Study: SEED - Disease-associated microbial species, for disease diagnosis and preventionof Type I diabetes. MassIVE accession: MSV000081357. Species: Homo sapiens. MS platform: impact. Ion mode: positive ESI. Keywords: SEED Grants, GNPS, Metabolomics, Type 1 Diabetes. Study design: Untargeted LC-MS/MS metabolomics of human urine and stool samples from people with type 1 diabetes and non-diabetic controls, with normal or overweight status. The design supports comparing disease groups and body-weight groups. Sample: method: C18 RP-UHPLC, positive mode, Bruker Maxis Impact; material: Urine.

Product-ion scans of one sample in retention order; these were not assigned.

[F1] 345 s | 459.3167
231.049 3
233.070 3
245.066 4
261.102 4
263.070 4
298.268 8
340.275 3
353.191 3
369.183 4
371.200 7
442.305 3
456.348 3
457.301 48
459.316 100

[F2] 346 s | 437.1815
119.082 1
125.092 1
245.063 2
263.074 2
303.114 3
351.178 1
353.191 2
369.184 2
371.201 2
417.249 1
434.249 2
434.323 1
435.261 25
437.182 100

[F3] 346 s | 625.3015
211.088 9
227.122 6
337.099 2
393.959 3
415.222 3
437.202 28
438.205 8
477.980 3
539.990 10
557.998 3
622.012 81
623.014 22
623.324 2
625.302 100

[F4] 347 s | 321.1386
97.098 9
107.082 9
123.115 9
125.093 13
155.028 9
171.029 14
179.066 8
189.038 20
209.041 12
215.018 22
227.053 47
245.063 100
263.073 70
319.178 9

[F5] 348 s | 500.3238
110.057 36
159.113 17
192.098 38
199.143 19
209.128 17
213.158 22
227.137 27
261.103 36
295.235 15
319.235 37
337.244 100
338.247 27
446.295 66
447.297 25

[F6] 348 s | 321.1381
125.093 10
151.072 10
161.056 18
171.030 10
176.079 16
189.038 14
197.009 11
209.043 10
215.017 13
227.055 45
245.063 100
246.067 12
263.074 48
319.182 11

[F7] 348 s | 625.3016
189.108 2
211.089 9
227.122 6
337.096 2
415.221 3
437.203 28
438.205 7
477.973 3
539.991 8
558.000 3
622.011 65
623.014 16
623.321 2
625.302 100

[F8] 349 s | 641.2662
227.122 63
228.127 6
245.064 11
263.074 28
301.089 11
337.098 8
415.152 11
453.168 86
454.170 19
471.177 37
472.181 9
639.329 8
639.404 7
641.266 100

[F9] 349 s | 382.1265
105.030 16
121.025 21
197.007 17
213.031 100
215.018 24
245.063 18
259.091 18
263.078 20
293.202 16
369.189 16
379.234 28
379.272 32
379.321 67
382.125 89

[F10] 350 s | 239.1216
95.046 7
105.030 100
105.066 4
106.035 3
119.082 3
121.025 11
123.039 3
159.026 4
163.070 29
164.076 3
178.998 4
197.007 6
215.018 8
221.100 3

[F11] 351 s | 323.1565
105.068 16
107.046 13
133.061 52
147.077 15
151.072 55
161.056 81
175.071 14
176.079 100
177.084 19
189.086 12
197.007 26
215.016 25
321.101 11
321.194 14

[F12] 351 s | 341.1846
93.066 9
95.083 9
105.031 58
107.082 10
109.098 8
111.077 7
163.071 57
197.005 8
259.164 16
260.167 7
269.127 7
285.123 17
317.160 7
341.184 100

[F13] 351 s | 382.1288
95.084 17
105.031 12
159.115 11
197.006 20
213.031 100
259.086 30
335.135 13
351.175 11
379.262 16
379.296 15
379.326 33
380.274 12
380.332 24
382.125 95

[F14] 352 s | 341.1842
93.069 7
105.030 41
109.098 14
163.072 36
172.947 8
186.217 8
202.211 8
247.080 9
269.128 7
285.121 15
299.144 7
317.152 8
339.106 8
341.185 100

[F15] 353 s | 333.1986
81.068 12
95.082 11
105.032 26
133.097 10
149.056 100
150.059 14
217.069 10
229.068 11
231.085 10
233.071 16
247.080 13
331.143 18
331.179 46
333.195 47

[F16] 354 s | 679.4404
335.211 2
337.095 10
338.099 2
363.111 2
365.127 18
365.187 2
365.217 3
366.128 4
367.202 3
369.183 2
381.124 2
415.270 1
677.425 9
679.440 100

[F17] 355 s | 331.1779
93.067 9
105.030 29
109.099 13
111.079 7
121.098 15
135.111 9
149.055 73
150.058 14
217.071 8
229.071 12
233.072 9
247.077 12
329.165 20
331.179 100

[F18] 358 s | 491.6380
105.030 43
149.055 66
150.058 7
178.996 5
197.005 8
215.015 11
267.045 8
285.055 9
334.085 100
335.088 14
371.067 15
389.077 10
475.090 35
476.093 10

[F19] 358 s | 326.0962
77.036 3
95.046 3
105.030 81
106.034 5
149.055 100
150.057 9
163.019 3
181.028 4
199.039 16
200.043 3
207.042 5
225.053 10
226.056 3
303.059 5

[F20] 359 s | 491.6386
105.030 43
149.055 66
150.058 7
178.996 5
197.006 8
215.016 10
267.045 7
285.055 9
334.086 100
335.088 14
371.068 14
389.078 10
475.090 33
476.093 10

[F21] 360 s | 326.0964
77.036 4
95.047 4
105.030 81
106.033 7
149.055 100
150.058 9
163.017 3
181.028 6
199.038 18
200.042 3
207.043 5
225.054 12
303.060 5

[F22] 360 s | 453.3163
105.030 10
147.112 7
149.055 25
149.127 10
161.128 10
195.130 7
221.147 8
247.160 10
275.193 7
334.086 10
337.242 7
355.252 10
357.267 100
358.270 28

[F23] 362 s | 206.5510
77.036 15
95.047 21
105.031 96
106.035 4
116.999 8
149.056 3
160.986 26
161.989 3
165.989 3
178.996 66
179.999 4
183.999 4
197.006 100
198.010 9

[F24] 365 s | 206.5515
56.962 10
77.037 28
84.957 21
95.047 23
98.982 15
105.031 92
106.034 11
116.996 15
160.985 26
171.028 9
178.997 46
189.037 12
197.007 100
199.060 8

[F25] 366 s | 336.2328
105.031 100
106.031 16
149.055 75
150.058 27
160.987 15
178.995 29
197.006 44
215.017 64
245.064 12
247.077 17
247.115 22
265.125 21
267.044 11
285.056 12

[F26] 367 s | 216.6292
77.037 7
95.045 10
105.031 63
106.034 6
116.998 5
149.010 4
160.986 23
171.030 4
178.997 37
179.998 3
189.039 6
197.007 68
198.010 8
215.017 100

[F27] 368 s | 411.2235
105.030 3
107.081 3
133.062 3
141.062 4
147.110 3
149.055 7
197.009 4
215.017 3
233.072 6
247.078 7
267.050 3
373.221 4
409.245 3
411.223 100

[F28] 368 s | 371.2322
83.083 13
97.098 34
105.030 45
107.083 13
125.092 41
149.055 100
171.096 15
178.994 13
197.006 21
215.016 15
227.050 19
245.063 44
263.073 36
369.251 30

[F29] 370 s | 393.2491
229.068 11
245.064 14
247.077 11
261.095 10
263.072 12
309.161 11
337.194 12
355.206 44
356.206 8
371.193 8
373.215 76
391.231 51
391.321 15
393.250 100

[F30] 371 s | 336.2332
105.030 100
107.084 18
149.056 67
178.995 24
197.008 27
215.018 54
217.070 27
229.071 18
231.084 24
243.084 21
247.079 77
261.094 30
267.044 18
285.054 19
